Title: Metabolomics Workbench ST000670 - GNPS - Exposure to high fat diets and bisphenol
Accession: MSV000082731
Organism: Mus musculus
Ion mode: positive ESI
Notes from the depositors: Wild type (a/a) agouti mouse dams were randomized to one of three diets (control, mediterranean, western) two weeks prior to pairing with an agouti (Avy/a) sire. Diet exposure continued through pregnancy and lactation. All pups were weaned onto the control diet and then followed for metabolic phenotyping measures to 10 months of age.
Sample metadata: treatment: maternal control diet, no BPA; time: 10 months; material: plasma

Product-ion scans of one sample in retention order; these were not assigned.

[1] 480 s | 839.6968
large	824.6524
medium	184.0728 656.5670 780.5579
small	634.5827

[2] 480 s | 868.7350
large	839.6313
medium	184.0733 780.5577 810.6025 868.7301
small	656.5646 792.6732

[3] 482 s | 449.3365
large	59.0624 383.3299 449.3369
small	382.1511

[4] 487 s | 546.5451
large	149.0239 150.0269 151.0966 546.5475
medium	151.0362 219.0565 279.0935 393.2140 393.2864 490.4073

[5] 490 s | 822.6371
large	628.6027
medium	262.2530 264.2686 610.5922 646.6132
small	184.0739 280.2630 282.2834 646.5336 763.5440

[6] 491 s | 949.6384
large	866.6653
medium	184.0730 864.6448
small	823.6718 826.6553 827.6940 949.6342

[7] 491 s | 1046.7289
large	866.6652
medium	864.6514 1046.7319
small	219.1749 823.6498 827.6522 827.6765 876.5524 949.6561 949.7200

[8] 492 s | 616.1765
large	553.4589 576.5369 589.5303 616.1782
medium	589.4567
small	498.1505 548.5015 557.1714 589.4770

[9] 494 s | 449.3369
large	59.0627
medium	149.0246
small	163.0473 449.3337

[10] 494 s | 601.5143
large	601.5187
medium	566.5131
small	71.0591 383.3313 449.3064 449.3232 449.3399 449.3594 584.4149

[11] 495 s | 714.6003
large	666.6388 669.5449
medium	339.2894 648.6289 714.6100
small	311.2943 630.6154 664.6043 669.6488 697.5768

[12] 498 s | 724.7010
large	688.6221
medium	662.6095 724.6928
small	59.0620 656.5948 688.5208

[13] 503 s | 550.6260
large	550.6277
medium	149.0221 391.2841 413.2648 436.3452
small	133.1005 167.0365 279.1562 298.3489 477.4360

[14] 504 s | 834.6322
large	184.0735 815.7010
small	361.2760 474.3705 693.6169 797.6915 832.0034

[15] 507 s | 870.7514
large	870.7498
medium	632.6332 794.6865 812.6151 812.6929
small	59.0626 184.0734 264.2689 614.6230 783.5713

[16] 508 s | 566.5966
large	329.2172 515.4149
medium	529.4625 532.3776 532.4365
small	59.0617 259.1698 532.4642 549.3988 549.5626

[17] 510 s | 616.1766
large	264.2672 604.6025 616.1738
medium	557.1623 586.5869 604.5394
small	252.2698 282.2794 478.3862 574.5869

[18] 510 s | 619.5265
large	604.6011 616.1743 619.5217
medium	264.2675 557.1624 586.5966
small	282.2753 498.1463 604.5317 604.6334

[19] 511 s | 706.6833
large	670.6101 706.6807
medium	59.0620
small	630.6158

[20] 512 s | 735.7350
large	706.6805 735.7306
medium	88.1120 630.6164 670.6071
small	184.0716 264.2675 648.6271

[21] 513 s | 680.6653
large	645.5485 645.5997 680.6678
medium	59.0618 575.5095 605.5544 663.4539
small	383.3153 407.3178 607.3885

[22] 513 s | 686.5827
large	645.5982 663.4570 680.6666 686.5890
medium	407.3177 495.2643 551.3304 607.3964 645.5467 680.5839

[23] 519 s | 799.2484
large	391.2839 739.6282 799.2455
medium	59.0628 149.0234 184.0728 392.2835 739.5164 739.5684 739.7535

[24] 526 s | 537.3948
large	537.3973
medium	149.0211 150.0267 151.0262 393.2073 393.2931
small	167.0351 300.0594 393.1723

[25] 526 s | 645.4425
large	618.6185 645.4440
medium	264.2680
small	250.2520 282.2788 345.1616 537.3975 589.3792 600.6076 636.6252

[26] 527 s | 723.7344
large	579.5336 690.6346
medium	88.1125 369.3521 370.3559 668.6567 694.5434 694.6805 723.7294
small	661.5284

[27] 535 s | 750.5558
large	647.5609 750.5584
medium	612.5972
small	88.1132 310.3114 633.6359 651.6511 705.5042

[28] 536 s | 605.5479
large	383.3304 605.5488
small	271.2041 279.1145 335.1747 545.4489

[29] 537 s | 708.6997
large	672.6262 708.6956
medium	59.0627
small	409.3305 575.5029 632.6352

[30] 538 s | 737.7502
large	737.7481
medium	88.1128 632.6337 650.6430 708.6964
small	264.2686 409.3311 575.5049 672.6233 708.6127

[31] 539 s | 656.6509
large	632.6323 656.6486
medium	264.2678 631.5643 632.5685
small	252.2667 282.2797 411.3451 439.3786 614.6205

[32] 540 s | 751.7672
large	656.6492 710.3795
medium	102.1278 632.6328 711.3795 751.7627
small	439.3767 632.5684 638.6222 656.5751

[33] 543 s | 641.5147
large	565.5527 600.4677 641.5102
medium	313.2762 415.2566 421.3670 511.3761 552.4488 600.4337 600.5058

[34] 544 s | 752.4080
large	647.4592 711.3828 734.5691
medium	184.0721 616.1804 734.6304 752.4117
small	88.1139 591.3949 734.7116

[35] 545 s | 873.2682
large	184.0732 786.6012 832.2424 832.5842 832.7079
medium	355.0708 649.5070 773.5093 831.7073 873.2762

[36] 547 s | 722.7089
large	369.3503 581.5405 678.6696 696.6024 696.6865 722.7124
medium	59.0612 310.3116 423.3492 652.6537

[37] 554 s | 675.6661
large	360.3520 640.6266
medium	675.6652
small	658.6389

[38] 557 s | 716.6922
large	703.6968 716.6949
medium	59.0627
small	640.6228 642.6341

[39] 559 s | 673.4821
large	641.6310
medium	638.6193 642.6344
small	358.3383 360.3540 361.3557 659.5938

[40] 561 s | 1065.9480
large	391.2849 640.6285 696.5931
medium	149.0229 279.1596 675.6674 1065.9371
small	167.0334 360.3522 369.3512

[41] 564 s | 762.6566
large	681.6251
medium	184.0733 616.1766 680.6213
small	185.0767 463.3786 465.3938 489.3958 575.5040 601.5173

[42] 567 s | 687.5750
large	369.3525 687.5698
medium	319.2270
small	135.1181 147.1165 161.1317 175.1471 189.1643 243.2103 301.2169

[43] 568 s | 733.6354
large	369.3517 687.5655 733.6364
medium	319.2279 370.3566 616.1725 687.6247
small	88.1121 184.0746 687.6802

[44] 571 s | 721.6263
large	579.5332 721.6215
medium	59.0617 694.5393 694.6337
small	451.2170 580.5350 616.1826 677.5137 679.1572

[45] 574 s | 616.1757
large	616.1781
medium	478.3881 492.4094 557.1675
small	307.1074 363.1794 413.2681 436.3469 475.2907 498.1752

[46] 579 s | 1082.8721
large	963.7288 1082.8743
medium	655.4932 980.7587
small	184.0728 291.2320 347.2587 981.2760

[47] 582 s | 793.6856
large	790.6912 793.6902
medium	491.4094 493.4251 517.4263 519.4400 575.5022 601.5190 790.6271
small	573.4843

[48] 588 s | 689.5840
large	492.4068 689.5820
medium	369.3531
small	251.0488 321.2409 363.1744 475.2964 492.2795 492.3300 616.1807

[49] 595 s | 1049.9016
large	968.7703 1049.8989
medium	184.0727 647.5037 992.7674
small	623.5032 671.5041 923.7045 951.7433 1031.9042

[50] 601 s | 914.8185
large	914.8104
medium	88.1131 603.5336 888.8174 906.7548
small	573.4930 585.4861 601.5188 885.7645 897.7504

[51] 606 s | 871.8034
large	573.4876 574.4917 575.5029 576.5072 598.4908 600.5073 832.7378 854.7316
medium	597.4886 599.5032

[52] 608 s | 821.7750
large	548.4775 549.4890 550.4922
medium	521.4575 522.4608 547.4735 575.5043 576.5082
small	523.4714 524.4761

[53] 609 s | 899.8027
large	548.4760 549.4886 550.4913 576.5076 600.5052 601.5120 602.5161 821.7449 882.7548
medium	599.4998

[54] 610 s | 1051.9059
large	1051.9150
medium	184.0730 975.7391 975.8134
small	769.6588 795.6744 1033.9192 1048.5476

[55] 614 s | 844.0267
large	547.4734 549.4890 575.5029 820.7390
medium	521.4565 523.4724 577.5193

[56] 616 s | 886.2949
large	575.5043 599.5037
medium	573.4877 581.8355 601.5185 855.7452 886.2964
small	263.2372 577.5175 613.8914

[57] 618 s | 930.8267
large	927.7431
medium	927.8187 930.8336

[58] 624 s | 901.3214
large	577.5169 578.5229 579.5270 580.5297 601.5162 602.5223
medium	627.5276 884.7728 892.8295 901.3214

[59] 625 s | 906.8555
large	901.7953 906.8420
medium	578.5217 579.5281 580.5300 601.5165 602.5220 627.5281 884.7758 900.7944

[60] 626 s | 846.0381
large	549.4882 551.5041 822.7535
medium	523.4705 577.5195
small	521.4544 523.5029

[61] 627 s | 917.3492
large	612.8846 613.8918 917.3447
medium	611.8802 614.8975
small	914.4031

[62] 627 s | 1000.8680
large	625.5195 651.5351 653.5511 679.5681 701.5513 974.8188 983.8076
medium	339.2907 627.5338 677.5493

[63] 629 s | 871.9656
large	369.3522 613.8914
medium	367.3364 688.6054
small	161.1335 175.1481 233.2280 259.2450 671.5733 688.5131

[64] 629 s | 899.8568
large	879.7418
medium	552.5080 578.5237 601.5201 603.5347
small	551.5043 577.5192 599.5025 626.5234 882.7631

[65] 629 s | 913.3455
large	608.8608 609.8681 610.8739 611.8802
medium	607.8535 612.8861 613.8922
small	577.5181 894.8608 895.8726

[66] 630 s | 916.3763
large	611.8787 612.8857 613.8922
medium	610.8732
small	614.8954

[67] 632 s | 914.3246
large	905.7601 914.3328
medium	609.8683 610.8753 611.8812 612.8873
small	608.8615 613.8932 623.5022

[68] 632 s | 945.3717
large	613.8938 918.3540
medium	612.8877 614.8996 945.3816
small	88.1132

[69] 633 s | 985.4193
large	970.8819
medium	102.1280 985.4152
small	88.1128 945.3806 970.7120 970.7955 971.7481

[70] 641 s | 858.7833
large	561.5248 858.7889
medium	563.5392 599.5021 841.7665
small	559.5103

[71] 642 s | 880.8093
large	578.5233 579.5273 604.5390 605.5424 878.8109 880.8167
medium	577.5200 580.5323 581.5378 603.5344

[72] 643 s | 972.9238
large	88.1125 960.8059
medium	960.8915
small	881.7586 946.8823 947.3922 961.8148

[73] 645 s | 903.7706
large	603.5361 604.5401
medium	369.3525 577.5202 578.5237 601.5205 602.5235 605.5527 606.5544 630.5546

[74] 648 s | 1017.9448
large	369.3515 1017.9366
medium	383.3664
small	147.1158 161.1317 243.2106 647.5754 649.5913 704.6360 737.6940

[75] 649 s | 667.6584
large	369.3526 370.3559
small	147.1167 161.1323 243.2100

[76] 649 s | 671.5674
large	671.5742
medium	369.3505 370.3554
small	147.1167 161.1312 243.2109 244.2135 287.2726 303.2295 667.6210

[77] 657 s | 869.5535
large	580.5392 581.5426 582.5456
medium	383.3682 579.5349
small	680.6331

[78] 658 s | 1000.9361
large	950.8248 950.9106
medium	887.7406 1000.9296
small	88.1116 871.7705 887.8359

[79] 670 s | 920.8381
large	920.8462
medium	577.5188 617.5874 621.5829 647.5983 897.8272 914.8561
small	599.5017 605.5526 619.5825

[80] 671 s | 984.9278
large	601.5203 685.6144 687.6301 963.8366
medium	599.5047 629.5510 657.5823 659.5978 967.8711
small	631.5684

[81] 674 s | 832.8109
large	369.3505 535.5423 559.5430 832.8055
medium	561.5642 661.5860
small	413.2648 533.5328 656.6259 661.4124

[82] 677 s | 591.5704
large	478.3910 565.5576 591.5731
small	85.1072 113.1355 447.2916 565.3574

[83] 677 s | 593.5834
large	591.5723 593.5906
medium	478.3932 565.5542 591.4207
small	323.2993 478.4238 591.3246 591.3698

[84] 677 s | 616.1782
large	591.5728 593.5882 616.1773
medium	478.3857 557.1621 565.5515
small	498.1589 565.5817 591.4258 614.2876

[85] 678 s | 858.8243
large	695.5724 843.7747 858.8195
medium	559.5448 561.5605 580.5435 616.1781
small	593.5796 738.5772 843.7253

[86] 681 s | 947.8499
large	947.8398
medium	617.5864 619.5976 916.8674
small	589.5566 593.5853 601.5181 629.5499 643.6016 899.8447

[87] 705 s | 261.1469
large	98.9755 141.0063 158.0126 159.0489 177.0043 177.0405 195.0197 195.0533 201.0651 242.9694

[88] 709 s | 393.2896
large	149.0233 150.0259 151.0271 393.2922
medium	168.0369 169.0378 195.0174 219.0571 237.0636 279.0926

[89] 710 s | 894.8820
large	616.1779 621.6197 894.8831
medium	557.1639 565.5542 593.5874 676.2292 877.8596
small	551.5015 607.5663

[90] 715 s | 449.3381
large	59.0622

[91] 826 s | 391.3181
large	149.0233
medium	167.0335
small	71.0866 279.1589

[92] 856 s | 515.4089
large	329.2139 515.4156
medium	88.1132 143.0158 437.2119 455.2229 498.4596
small	260.9638 342.9669 414.2741

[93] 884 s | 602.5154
large	88.1129 212.1180 602.5147
medium	483.3702
small	88.0738 455.3410

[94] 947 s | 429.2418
large	429.2407
medium	165.0914 383.3272
small	59.0621 88.1136 102.1281 137.0964 163.1096 337.2050 368.9406

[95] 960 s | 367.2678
large	220.9709 280.0987
medium	88.1129 89.1150 178.9588 279.0936 280.1671 325.1839
small	127.0850 129.0997

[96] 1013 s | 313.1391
large	91.0547 149.0227
medium	205.0844 226.9863
small	62.9825 144.9836 222.1195 296.1929
